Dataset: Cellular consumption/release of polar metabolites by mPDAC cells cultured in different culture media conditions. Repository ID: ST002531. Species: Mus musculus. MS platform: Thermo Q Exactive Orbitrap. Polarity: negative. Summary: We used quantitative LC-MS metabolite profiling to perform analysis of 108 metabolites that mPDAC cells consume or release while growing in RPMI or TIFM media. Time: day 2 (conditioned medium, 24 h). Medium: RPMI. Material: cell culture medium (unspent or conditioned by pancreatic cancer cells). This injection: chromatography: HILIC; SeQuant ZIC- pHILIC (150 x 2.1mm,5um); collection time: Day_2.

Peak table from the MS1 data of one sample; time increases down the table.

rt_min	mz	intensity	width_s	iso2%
8.17	74.227	3.0e4	7	-
8.19	74.024	1.8e5	14	-
8.19	159.511	1.5e5	13	-
8.19	359.137	1.4e5	11	-
8.19	240.062	1.3e5	20	-
8.19	381.119	1.1e5	15	-
8.19	321.094	9.3e4	14	-
8.19	523.371	7.8e4	12	-
8.19	189.098	6.2e4	9	-
8.19	423.935	6.0e4	19	-
8.19	469.732	5.8e4	14	-
8.19	241.096	5.6e4	12	-
8.19	250.853	5.4e4	16	-
8.19	586.767	5.3e4	13	-
8.19	76.040	5.1e4	13	-
8.19	468.257	4.9e4	20	-
8.19	138.003	4.8e4	7	-
8.19	97.521	4.6e4	18	-
8.19	165.602	4.5e4	18	-
8.19	320.559	4.3e4	16	-
8.19	201.636	4.3e4	8	-
8.19	94.773	4.2e4	13	-
8.19	158.589	4.2e4	16	-
8.19	88.799	4.2e4	16	-
8.19	206.193	4.0e4	8	-
8.19	93.007	3.9e4	11	-
8.19	264.922	3.9e4	12	-
8.19	107.594	3.6e4	13	-
8.21	321.127	2.4e5	14	-
8.21	156.100	2.1e5	7	-
8.21	156.066	1.8e5	12	-
8.21	156.050	1.7e5	7	-
8.21	156.064	1.6e5	14	-
8.21	222.051	8.1e4	11	-
8.21	350.359	8.0e4	9	-
8.21	344.130	7.8e4	13	-
8.21	159.453	6.6e4	16	-
8.21	294.404	6.2e4	11	-
8.21	92.471	6.1e4	14	-
8.21	301.903	5.8e4	20	-
8.21	98.798	5.3e4	11	-
8.21	166.996	5.0e4	8	-
8.21	109.795	4.9e4	14	-
8.21	224.273	4.9e4	8	-
8.21	162.540	4.8e4	16	-
8.21	74.202	4.7e4	8	-
8.21	157.052	4.7e4	12	-
8.21	159.572	4.6e4	9	-
8.21	484.228	4.5e4	13	-
8.21	149.316	4.0e4	20	-
8.21	99.418	3.8e4	19	-
8.23	156.089	1.7e5	11	-
8.23	417.141	1.6e5	14	-
8.23	157.086	1.6e5	15	-
8.23	273.102	1.5e5	9	-
8.23	156.105	1.5e5	15	-
8.23	282.036	1.2e5	24	-
8.23	154.063	1.1e5	15	-
8.23	202.050	1.1e5	19	-
8.23	96.986	9.6e4	16	-
8.23	335.022	7.8e4	8	-
8.23	343.134	7.2e4	15	-
8.23	323.050	5.4e4	22	-
8.23	108.030	4.1e4	13	-
8.23	81.197	4.1e4	16	-
8.23	586.754	4.0e4	20	-
8.23	88.783	2.8e4	6	-
8.25	269.096	1.3e5	9	-
8.25	159.514	1.1e5	12	-
8.25	261.053	9.0e4	19	-
8.25	287.175	4.9e4	13	-
8.25	282.002	4.7e4	8	-
8.25	114.935	4.0e4	23	-
8.25	98.025	3.9e4	11	-
8.27	105.020	1.5e5	13	-
8.27	503.104	1.2e5	21	-
8.27	502.107	6.0e4	11	-
8.27	265.150	5.2e4	21	-
8.27	149.047	4.9e4	11	-
8.27	319.144	4.0e4	16	-
8.27	244.966	3.5e4	19	-
8.29	328.166	4.3e4	7	-
8.29	116.026	3.0e4	6	-
8.29	128.011	2.2e4	11	-
8.31	236.006	2.3e5	25	-
8.31	183.969	7.9e4	101	-
8.31	135.046	7.0e4	28	-
8.31	495.118	6.6e4	12	-
8.31	115.004	4.1e4	9	-
8.31	143.109	2.9e4	24	-
8.31	339.203	2.4e4	16	-
8.31	364.029	2.2e4	8	-
8.33	301.128	6.8e4	12	-
8.33	74.024	4.8e4	4	-
8.33	258.003	4.0e4	11	-
8.33	163.988	3.6e4	7	-
8.33	94.972	3.1e4	12	-
8.33	123.990	2.5e4	24	-
8.35	354.035	1.7e5	12	-
8.35	311.171	5.5e4	57	-
8.35	242.105	5.4e4	38	-
8.35	284.026	3.7e4	13	-
8.35	304.018	3.2e4	8	-
8.35	432.012	2.2e4	8	-
8.35	238.110	1.9e4	13	-
8.37	173.058	1.1e5	10	-
8.37	276.014	1.1e5	16	-
8.37	415.014	6.6e4	12	-
8.37	511.998	4.4e4	13	-
8.37	401.046	2.5e4	6	-
8.37	149.996	2.4e4	42	-
8.39	416.010	1.9e5	14	-
8.39	143.072	1.9e4	36	-
8.41	294.024	4.9e4	14	-
8.41	302.674	2.8e4	13	-
8.41	355.036	2.7e4	8	-
8.41	423.959	2.3e4	5	-
8.41	145.985	2.2e4	37	-
8.43	156.074	1.1e5	5	-
8.43	411.093	9.6e4	28	-
8.43	192.913	7.2e4	33	-
8.43	302.003	6.0e4	25	-
8.43	493.987	4.5e4	12	-
8.43	115.004	3.4e4	5	-
8.43	185.966	2.5e4	39	-
8.43	297.155	2.1e4	18	-
8.45	195.907	2.0e5	37	-
8.45	94.978	9.1e4	17	-
8.45	159.512	3.9e4	13	-
8.45	172.966	3.7e4	13	-
8.45	133.993	3.2e4	36	-
8.45	91.031	3.0e4	43	-
8.45	146.047	2.5e4	27	-
8.45	485.137	2.4e4	23	-
8.45	307.020	2.0e4	16	-
8.47	135.946	8.7e4	29	-
8.47	273.885	6.2e4	31	-
8.47	85.030	3.0e4	43	-
8.47	94.990	2.8e4	6	-
8.47	139.977	2.3e4	39	-
8.47	172.971	2.2e4	17	-
8.49	362.061	3.4e4	13	-
8.49	406.905	2.8e4	30	-
8.49	290.039	2.8e4	17	-
8.49	206.952	2.5e4	34	-
8.49	349.727	2.1e4	8	-
8.49	87.978	1.9e4	13	-
8.51	194.941	5.3e4	33	-
8.51	350.863	5.2e4	25	-
8.51	77.970	2.4e4	6	-
8.51	204.915	2.0e4	8	-
8.53	211.051	8.0e4	12	-
8.53	290.896	2.7e4	29	-
8.53	489.070	2.1e4	23	-
8.53	314.933	1.9e4	25	-
8.55	272.885	2.3e5	35	-
8.55	166.959	7.7e4	36	-
8.55	115.004	3.2e4	18	-
8.55	137.942	3.2e4	22	-
8.55	91.041	2.9e4	42	-
8.55	233.976	2.7e4	29	-
8.55	141.925	2.5e4	21	-
8.55	186.108	2.3e4	8	-
8.57	361.010	1.3e5	17	-
8.57	344.130	8.5e4	17	-
8.57	356.053	5.6e4	12	-
8.57	136.045	4.2e4	13	-
8.57	286.060	3.9e4	12	-
8.57	172.967	3.9e4	21	-
8.57	438.988	3.0e4	17	-
8.57	294.906	2.7e4	31	-
8.57	215.058	2.6e4	33	-
8.57	128.998	2.6e4	27	-
8.57	188.114	2.5e4	8	-
8.59	292.894	9.5e4	29	-
8.59	196.905	6.2e4	36	-
8.59	143.036	5.8e4	23	-
8.59	236.955	5.6e4	29	-
8.59	283.032	5.5e4	13	-
8.59	360.014	4.4e4	11	-
8.59	120.058	4.1e4	11	-
8.59	104.004	2.2e4	17	-
8.61	181.083	2.4e5	11	-
8.61	179.058	2.1e5	18	-
8.61	161.047	1.3e5	43	-
8.61	113.025	6.4e4	22	-
8.61	94.990	4.8e4	5	-
8.61	105.937	3.7e4	23	-
8.61	175.956	2.9e4	28	-
8.61	364.039	2.1e4	10	-
8.61	159.456	2.1e4	27	-
8.61	222.917	2.0e4	12	-
8.61	423.931	1.9e4	11	-
8.61	417.191	1.9e4	12	-
8.63	184.090	5.2e4	13	-
8.63	386.975	4.7e4	11	-
8.63	447.177	3.4e4	13	-
8.63	75.009	3.0e4	28	-
8.63	190.074	2.9e4	12	-
8.63	116.960	2.5e4	23	-
8.63	115.922	2.5e4	30	-
8.63	326.094	2.3e4	11	-
8.63	239.025	2.3e4	22	-
8.63	434.030	2.1e4	11	-
8.65	242.054	8.5e4	16	-
8.65	71.014	3.5e4	18	-
8.65	470.155	3.4e4	12	-
8.65	339.007	2.9e4	11	-
8.65	119.036	2.5e4	13	-
8.65	333.998	2.0e4	6	-
8.67	308.998	2.1e5	12	-
8.67	96.010	8.6e4	25	-
8.67	313.011	4.9e4	12	-
8.67	184.969	4.5e4	36	-
8.67	159.042	4.4e4	13	-
8.67	349.122	3.9e4	10	-
8.67	316.984	3.7e4	13	-
8.67	315.096	3.3e4	7	-
8.67	175.063	2.4e4	34	-
8.67	160.951	2.2e4	34	-
8.67	239.005	2.2e4	14	-
8.69	334.994	6.7e4	12	-
8.69	78.919	5.7e4	49	-
8.69	162.962	5.0e4	34	-
8.69	300.103	2.6e4	13	-
8.69	104.004	2.5e4	7	-
8.69	140.979	2.3e4	31	-
8.69	210.902	2.1e4	23	-
8.69	865.174	2.0e4	12	-
8.69	309.997	1.9e4	12	-
8.71	343.023	2.0e5	12	13
8.71	164.040	1.9e5	12	-
8.71	234.923	8.6e4	33	-
8.71	115.034	6.0e4	10	-
8.71	237.952	3.8e4	29	-
8.71	106.070	3.7e4	11	-
8.71	421.001	3.6e4	13	-
8.71	296.085	3.5e4	12	-
8.71	130.015	2.2e4	16	-
8.71	326.143	2.1e4	13	-
8.71	103.016	2.0e4	25	-
8.73	313.933	1.3e5	27	-
8.73	338.007	9.9e4	12	-
8.73	200.058	7.4e4	16	-
8.73	542.034	6.1e4	12	-
8.73	287.054	6.1e4	7	-
8.73	312.901	5.2e4	27	-
8.73	398.876	3.0e4	27	-
8.73	171.053	2.2e4	10	-
8.75	274.882	3.1e4	33	-
8.75	120.013	2.6e4	10	-
8.75	553.758	2.1e4	6	-
8.75	423.941	2.0e4	21	-
8.75	292.202	1.9e4	18	-
8.77	233.926	1.3e5	31	-
8.77	188.941	9.3e4	37	-
8.77	311.904	7.8e4	28	-
8.77	298.916	6.4e4	33	-
8.77	370.872	6.2e4	27	-
8.77	122.968	6.2e4	40	-
8.77	94.973	5.6e4	8	-
8.77	212.052	4.6e4	17	-
8.77	358.883	3.9e4	19	-
8.77	220.938	3.0e4	28	-
8.77	145.052	2.4e4	19	-
8.77	499.153	2.3e4	28	-
8.79	260.982	1.3e5	11	-
8.79	138.989	1.1e5	57	-
8.79	167.022	9.6e4	12	-
8.79	228.934	6.4e4	34	-
8.79	169.851	5.5e4	6	-
8.79	155.948	4.4e4	30	-
8.79	187.093	4.2e4	11	-
8.79	156.945	3.7e4	28	-
8.79	167.853	3.1e4	10	-
8.79	133.015	2.7e4	33	-
8.79	389.986	2.3e4	5	-
8.79	376.894	2.2e4	28	-
8.79	159.574	1.9e4	25	-
8.81	258.984	1.3e5	13	-
8.81	216.020	6.2e4	8	-
8.81	293.893	2.3e4	28	-
8.81	297.919	2.2e4	30	-
8.81	84.007	1.9e4	12	-
8.83	238.004	1.9e5	12	-
8.83	408.842	7.3e4	12	-
8.83	134.974	3.8e4	33	-
8.83	420.858	2.3e4	27	-
8.83	137.025	2.0e4	30	-
8.85	236.006	2.1e5	12	-
8.85	277.966	6.5e4	36	-
8.85	218.780	1.9e4	6	-
8.87	410.840	9.5e4	13	-
8.87	214.785	5.0e4	7	-
8.87	178.817	4.6e4	10	-
8.87	216.782	3.9e4	8	-
8.87	115.004	3.7e4	10	-
8.87	320.898	3.2e4	30	-
8.87	181.073	3.1e4	13	-
8.87	223.070	2.6e4	7	-
8.87	191.058	2.1e4	12	-
8.89	314.851	7.2e4	11	-
8.89	213.786	2.8e4	6	-
8.89	154.089	2.3e4	34	-
8.89	127.898	2.3e4	13	-
8.91	170.835	1.5e5	13	-
8.91	168.838	8.4e4	17	-
8.91	180.928	4.0e4	6	-
8.94	334.858	7.6e4	12	-
8.94	257.821	7.4e4	4	-
8.94	312.853	7.3e4	12	-
8.94	255.824	5.4e4	5	-
8.94	174.830	4.1e4	11	-
8.94	90.972	3.0e4	47	-
8.96	256.881	2.1e5	13	-
8.96	176.906	1.4e5	11	-
8.96	251.065	9.1e4	14	-
8.96	365.892	7.6e4	13	-
8.96	159.846	7.3e4	10	-
8.96	94.985	7.3e4	8	-
8.96	161.843	6.0e4	11	-
8.98	290.908	1.6e5	14	-
8.98	174.908	1.5e5	13	-
8.98	162.844	1.1e5	7	-
8.98	172.832	9.4e4	11	-
8.98	346.881	7.0e4	8	-
8.98	424.009	6.5e4	6	-
8.98	149.047	6.2e4	11	-
8.98	166.836	4.3e4	7	-
8.98	442.870	3.8e4	10	-
8.98	179.843	3.1e4	5	-
8.98	753.656	3.0e4	10	-
9.00	198.081	1.5e5	14	-
9.00	208.923	8.4e4	12	-
9.00	269.903	7.8e4	10	-
9.00	234.058	6.7e4	8	-
9.00	171.833	6.1e4	12	-
9.00	275.100	5.4e4	6	-
9.00	81.046	2.3e4	39	-
9.02	289.910	2.3e5	17	-
9.02	270.900	1.6e5	11	-
9.02	366.889	1.5e5	13	-
9.02	273.103	1.3e5	8	-
9.02	164.841	1.0e5	10	-
9.02	219.047	8.5e4	10	-
9.02	685.194	8.0e4	8	-
9.02	259.057	6.8e4	8	-
9.02	254.066	4.8e4	6	-
9.02	205.874	3.6e4	10	-
9.02	395.752	2.9e4	11	-
9.04	217.050	2.1e5	13	-
9.04	135.896	1.6e5	23	-
9.04	150.891	1.5e5	26	-
9.04	131.958	9.3e4	10	-
9.04	129.057	6.0e4	11	-
9.04	389.892	5.9e4	6	-
9.04	329.155	5.0e4	12	-
9.04	360.120	4.3e4	6	-
9.06	268.803	1.6e5	17	-
9.06	252.069	1.0e5	10	-
9.06	96.944	9.2e4	11	-
9.06	118.952	9.1e4	24	-
9.06	157.038	9.0e4	12	-
9.06	335.904	6.8e4	11	-
9.06	340.757	5.2e4	6	-
9.08	96.983	1.9e5	14	-
9.08	152.885	1.9e5	18	-
9.08	96.958	1.9e5	16	-
9.08	390.889	1.8e5	11	39
9.08	96.956	1.8e5	11	-
9.08	159.518	1.2e5	7	-
9.08	234.933	1.0e5	11	-
9.08	208.847	9.0e4	17	-
9.08	119.947	8.6e4	12	-
9.08	434.896	8.1e4	10	-
9.08	98.956	7.8e4	10	-
9.08	145.052	5.7e4	15	-
9.08	316.904	5.7e4	10	-
9.08	523.370	5.2e4	10	-
9.08	213.929	3.8e4	11	-
9.10	150.888	1.7e5	18	-
9.10	254.940	1.4e5	8	-
9.10	270.800	1.3e5	13	-
9.10	162.840	1.2e5	15	-
9.10	246.059	1.0e5	17	-
9.10	257.926	7.4e4	8	-
9.10	197.959	7.3e4	13	-
9.10	316.083	7.2e4	13	-
9.10	380.908	6.4e4	8	-
9.10	414.879	6.4e4	11	-
9.10	242.963	5.7e4	17	-
9.10	188.418	5.6e4	33	-
9.10	197.527	5.0e4	24	-
9.10	248.055	4.8e4	8	-
9.12	276.934	2.3e5	12	-
9.12	134.866	2.2e5	26	-
9.12	251.947	1.1e5	8	-
9.12	638.061	1.0e5	11	-
9.12	212.841	7.5e4	14	-
9.12	334.915	7.3e4	10	-
